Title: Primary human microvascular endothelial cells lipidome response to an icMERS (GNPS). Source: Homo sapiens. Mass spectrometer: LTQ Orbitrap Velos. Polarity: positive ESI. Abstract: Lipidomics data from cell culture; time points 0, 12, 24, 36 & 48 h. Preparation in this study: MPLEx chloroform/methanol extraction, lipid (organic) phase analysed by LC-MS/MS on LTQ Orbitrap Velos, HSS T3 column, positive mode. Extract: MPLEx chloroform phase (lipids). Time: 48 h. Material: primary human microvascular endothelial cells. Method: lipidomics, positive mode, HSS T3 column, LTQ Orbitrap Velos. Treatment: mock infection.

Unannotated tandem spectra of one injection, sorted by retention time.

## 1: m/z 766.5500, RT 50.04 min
++++ (over 50%): 184.073
++ (4 to 15%): 95.085; 185.075; 549.310; 567.320; 605.373; 625.514; 647.423; 661.440

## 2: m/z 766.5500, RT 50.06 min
++++ (over 50%): 625.603; 679.526
+++ (15 to 50%): 748.677; 749.583
++ (4 to 15%): 184.086; 375.307; 579.573; 581.674; 647.484; 707.713; 708.729; 720.598

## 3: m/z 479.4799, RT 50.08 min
++++ (over 50%): 151.114; 193.161; 423.316; 461.472
+++ (15 to 50%): 109.079; 111.093; 123.090; 125.085; 137.104; 139.133; 153.138; 165.133; 179.143; 191.166; 233.160; 435.480; 443.413; 462.415

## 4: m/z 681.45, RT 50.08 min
++++ (over 50%): 495.256; 551.318
+++ (15 to 50%): 494.253; 497.271; 550.315; 607.380
++ (4 to 15%): 438.190; 439.195; 440.205; 441.208; 493.250; 496.268; 512.263; 513.265; 549.311; 606.378; 663.443

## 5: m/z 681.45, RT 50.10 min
++++ (over 50%): 625.455; 663.502
+++ (15 to 50%): 624.396
++ (4 to 15%): 569.394; 607.475; 609.466

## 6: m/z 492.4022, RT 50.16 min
++++ (over 50%): 447.326
+++ (15 to 50%): 437.231; 474.494
++ (4 to 15%): 475.439

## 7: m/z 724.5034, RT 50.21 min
++++ (over 50%): 567.322; 623.384
+++ (15 to 50%): 495.264; 511.259; 551.327; 605.373; 661.436; 679.446
++ (4 to 15%): 439.202; 549.311; 607.389; 633.406

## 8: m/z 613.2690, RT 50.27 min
++++ (over 50%): 596.279
+++ (15 to 50%): 239.252; 339.955; 594.615; 595.616
++ (4 to 15%): 327.358; 452.458; 482.479; 556.490; 557.414; 566.666

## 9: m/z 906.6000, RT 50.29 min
++++ (over 50%): 309.379
+++ (15 to 50%): 720.616; 871.804; 884.530; 888.776; 889.780
++ (4 to 15%): 310.342; 583.650; 609.561; 647.619; 721.672; 808.765; 832.718; 846.933; 848.784; 873.466; 876.946; 885.715

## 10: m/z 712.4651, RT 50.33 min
++++ (over 50%): 571.573; 695.480
+++ (15 to 50%): 649.600; 694.682
++ (4 to 15%): 184.082; 475.482; 653.496; 654.740; 656.498

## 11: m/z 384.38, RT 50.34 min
++++ (over 50%): 384.384
+++ (15 to 50%): 354.372
++ (4 to 15%): 212.237
+ (up to 4%): 326.377; 328.080; 328.320; 366.374

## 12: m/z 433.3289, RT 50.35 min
++++ (over 50%): 149.059
+++ (15 to 50%): 343.014; 345.012; 363.023
++ (4 to 15%): 109.101; 123.117; 150.063; 151.041; 344.014; 361.026; 362.025

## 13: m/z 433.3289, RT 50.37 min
++++ (over 50%): 275.067; 289.125; 345.007
+++ (15 to 50%): 85.100; 127.090; 141.109; 149.086; 293.174; 307.229; 343.007; 344.016; 363.039; 415.426
++ (4 to 15%): 321.160; 345.948; 360.951; 375.415; 377.289

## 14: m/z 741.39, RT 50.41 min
++++ (over 50%): 184.073
+++ (15 to 50%): 648.424
++ (4 to 15%): 146.981; 155.010; 185.077; 558.452; 592.362; 682.450

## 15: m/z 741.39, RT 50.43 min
++++ (over 50%): 696.546; 724.312
+++ (15 to 50%): 648.587; 682.570
++ (4 to 15%): 184.066; 600.698; 678.478; 681.612; 695.686; 722.850

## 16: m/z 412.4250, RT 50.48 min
++++ (over 50%): 394.440
+++ (15 to 50%): 300.353
++ (4 to 15%): 282.274; 301.195; 356.354; 367.325; 395.317

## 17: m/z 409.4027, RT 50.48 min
++++ (over 50%): 95.085; 97.101; 109.101; 111.116; 123.116; 391.392
+++ (15 to 50%): 99.080; 111.080; 121.101; 125.132; 135.116; 137.132; 139.112; 149.132; 151.148; 366.408; 367.226; 373.384

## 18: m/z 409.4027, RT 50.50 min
++++ (over 50%): 391.428
++ (4 to 15%): 123.150; 227.151; 241.142; 255.302; 269.259; 297.254; 300.359; 311.266; 325.278; 339.363; 353.321; 367.308; 392.444

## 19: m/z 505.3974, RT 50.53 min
++++ (over 50%): 109.100; 123.117
+++ (15 to 50%): 111.117; 150.912; 168.871; 202.865; 222.119; 244.235; 245.787; 337.319; 350.122; 422.008; 458.065; 487.455; 487.500

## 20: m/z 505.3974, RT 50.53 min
++++ (over 50%): 487.485
+++ (15 to 50%): 488.525
++ (4 to 15%): 445.483; 448.847; 449.466; 459.433; 469.451; 475.373

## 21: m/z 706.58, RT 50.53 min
++++ (over 50%): 184.073
+++ (15 to 50%): 185.077
++ (4 to 15%): 186.077

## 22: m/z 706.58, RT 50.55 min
++++ (over 50%): 184.079
+++ (15 to 50%): 185.050; 186.062
++ (4 to 15%): 339.960; 687.656; 688.655

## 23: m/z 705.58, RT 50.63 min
++++ (over 50%): 184.073
+++ (15 to 50%): 185.077
++ (4 to 15%): 186.077

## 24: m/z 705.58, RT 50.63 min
++++ (over 50%): 184.069
+++ (15 to 50%): 185.067
++ (4 to 15%): 186.043; 687.623

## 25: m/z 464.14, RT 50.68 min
++++ (over 50%): 343.014; 361.025
+++ (15 to 50%): 149.044; 342.015; 431.087
++ (4 to 15%): 100.934; 105.910; 148.939; 224.064; 260.260; 278.203; 341.014; 351.327; 359.032; 360.030; 396.020

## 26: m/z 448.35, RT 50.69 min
++++ (over 50%): 149.023; 344.015; 362.025
+++ (15 to 50%): 149.044; 150.026; 342.016; 343.014; 361.025
++ (4 to 15%): 149.059; 150.043; 151.041; 156.837; 204.849; 227.041; 240.226; 326.982; 360.028; 432.084

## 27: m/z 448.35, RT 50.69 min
++++ (over 50%): 432.119
+++ (15 to 50%): 141.111; 289.148; 290.167
++ (4 to 15%): 142.176; 307.229; 308.257; 431.289

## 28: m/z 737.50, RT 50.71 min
++++ (over 50%): 184.073
++ (4 to 15%): 104.944; 148.995; 185.075; 350.419; 386.719; 419.395; 479.295; 552.504; 574.660; 582.544; 605.372; 643.358; 656.306; 661.435; 713.219

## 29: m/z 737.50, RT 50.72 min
++++ (over 50%): 552.543; 679.489
+++ (15 to 50%): 184.012; 719.507
++ (4 to 15%): 185.037; 495.520; 551.681; 596.566; 635.618; 639.155; 661.628; 677.664; 678.527; 681.630; 720.584; 728.271

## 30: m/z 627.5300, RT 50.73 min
++++ (over 50%): 341.302
+++ (15 to 50%): 339.287
++ (4 to 15%): 253.207; 269.200; 609.566; 610.277

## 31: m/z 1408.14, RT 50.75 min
++++ (over 50%): 703.741; 704.675; 886.772; 887.756
+++ (15 to 50%): 705.646; 888.720
++ (4 to 15%): 718.689

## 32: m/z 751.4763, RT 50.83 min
++++ (over 50%): 184.073; 647.420
++ (4 to 15%): 185.076

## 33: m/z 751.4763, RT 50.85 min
++++ (over 50%): 705.515
+++ (15 to 50%): 647.479
++ (4 to 15%): 184.061

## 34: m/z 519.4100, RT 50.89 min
++++ (over 50%): 501.483
++ (4 to 15%): 462.695; 463.415; 473.410; 483.412; 502.576

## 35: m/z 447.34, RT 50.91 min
++++ (over 50%): 149.023; 343.014; 361.025
+++ (15 to 50%): 149.044
++ (4 to 15%): 147.065; 149.059; 151.041; 326.981; 341.017; 342.017; 359.029; 360.028; 431.085

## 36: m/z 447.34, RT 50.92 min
++++ (over 50%): 431.043
+++ (15 to 50%): 141.123; 289.093
++ (4 to 15%): 85.102; 307.169

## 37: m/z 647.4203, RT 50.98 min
++++ (over 50%): 647.421
+++ (15 to 50%): 535.296; 591.359
+ (up to 4%): 479.234

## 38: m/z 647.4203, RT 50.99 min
++++ (over 50%): 591.390
++ (4 to 15%): 479.290; 535.339

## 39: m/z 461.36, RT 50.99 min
++++ (over 50%): 445.130
+++ (15 to 50%): 289.227; 303.140
++ (4 to 15%): 195.057; 307.206; 321.243

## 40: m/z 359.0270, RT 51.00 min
++++ (over 50%): 135.136; 191.228; 303.365; 341.416
+++ (15 to 50%): 107.139; 113.101; 145.175; 169.209; 222.039; 241.117; 251.237; 252.981; 256.207; 261.143; 267.330; 295.355; 343.716

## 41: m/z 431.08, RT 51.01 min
++++ (over 50%): 343.015; 361.025
+++ (15 to 50%): 149.044; 341.017; 342.017; 360.028; 431.086
++ (4 to 15%): 147.065; 151.041; 201.127; 202.130; 326.984; 359.027

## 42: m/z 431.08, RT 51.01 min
++++ (over 50%): 343.039
+++ (15 to 50%): 341.051; 342.109
++ (4 to 15%): 361.023

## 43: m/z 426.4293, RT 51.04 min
++++ (over 50%): 384.383; 396.419; 408.419; 426.431
++ (4 to 15%): 116.070; 378.408

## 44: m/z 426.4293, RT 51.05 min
++++ (over 50%): 384.423; 409.422
+++ (15 to 50%): 396.484
++ (4 to 15%): 146.133; 380.430; 391.476

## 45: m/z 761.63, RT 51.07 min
++++ (over 50%): 184.028
+++ (15 to 50%): 185.168; 576.566; 703.595; 743.770; 744.734
++ (4 to 15%): 533.430; 577.542; 604.632; 620.738; 621.790; 661.633; 702.305; 706.573

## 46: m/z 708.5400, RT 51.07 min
++++ (over 50%): 184.073
+++ (15 to 50%): 185.076
++ (4 to 15%): 186.077; 708.542

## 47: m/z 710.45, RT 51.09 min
++++ (over 50%): 184.073
+++ (15 to 50%): 185.077; 186.077
++ (4 to 15%): 187.081

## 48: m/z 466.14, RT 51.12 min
++++ (over 50%): 449.013
++ (4 to 15%): 447.477

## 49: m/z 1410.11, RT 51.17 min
++++ (over 50%): 703.650; 706.582; 889.579
+++ (15 to 50%): 704.625; 707.505; 890.555
++ (4 to 15%): 705.851; 720.598; 887.809

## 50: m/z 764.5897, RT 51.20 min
++++ (over 50%): 579.542; 706.562
+++ (15 to 50%): 184.021; 623.558
++ (4 to 15%): 577.520; 578.571; 746.764

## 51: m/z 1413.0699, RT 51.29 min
++++ (over 50%): 706.614
+++ (15 to 50%): 707.579
++ (4 to 15%): 708.585; 720.616; 721.625; 889.665; 890.696; 891.693

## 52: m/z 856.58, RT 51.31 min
++++ (over 50%): 184.081
++ (4 to 15%): 838.809

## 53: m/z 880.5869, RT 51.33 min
++++ (over 50%): 184.066; 862.643
+++ (15 to 50%): 283.308; 695.599; 804.425; 820.743; 821.701; 822.826; 849.026; 863.706
++ (4 to 15%): 227.260; 311.319; 402.268; 570.574; 603.689; 670.957; 768.841; 872.425

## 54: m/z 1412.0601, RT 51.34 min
++++ (over 50%): 706.602
+++ (15 to 50%): 707.569; 890.674; 891.673
++ (4 to 15%): 703.645; 704.677; 705.837; 708.573; 720.636; 889.632

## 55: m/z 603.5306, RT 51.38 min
++++ (over 50%): 603.532
+++ (15 to 50%): 95.085; 97.101; 109.101; 121.101; 135.117; 247.242; 265.252
++ (4 to 15%): 93.069; 107.085; 111.116; 123.116; 137.132; 149.132; 151.148; 153.127; 163.148; 165.163

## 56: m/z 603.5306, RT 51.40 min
++++ (over 50%): 265.219; 585.525
+++ (15 to 50%): 247.286; 321.370; 341.319; 529.583
++ (4 to 15%): 135.045; 149.079; 165.111; 266.287; 339.381; 477.394; 545.456; 546.895; 547.540; 548.427; 567.490; 586.481

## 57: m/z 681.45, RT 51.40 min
++++ (over 50%): 607.380; 663.443
+++ (15 to 50%): 550.315; 551.318; 606.378
++ (4 to 15%): 281.247; 495.256; 553.333

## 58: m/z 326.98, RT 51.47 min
++++ (over 50%): 326.984
+ (up to 4%): 310.962

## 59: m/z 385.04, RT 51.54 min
++++ (over 50%): 367.365
+++ (15 to 50%): 97.033
++ (4 to 15%): 109.059; 201.223; 213.227; 233.286; 241.266; 255.180; 311.043; 324.343; 329.276; 354.401

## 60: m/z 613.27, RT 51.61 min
++++ (over 50%): 596.033
+++ (15 to 50%): 239.242; 557.420; 594.586
++ (4 to 15%): 340.022; 358.289
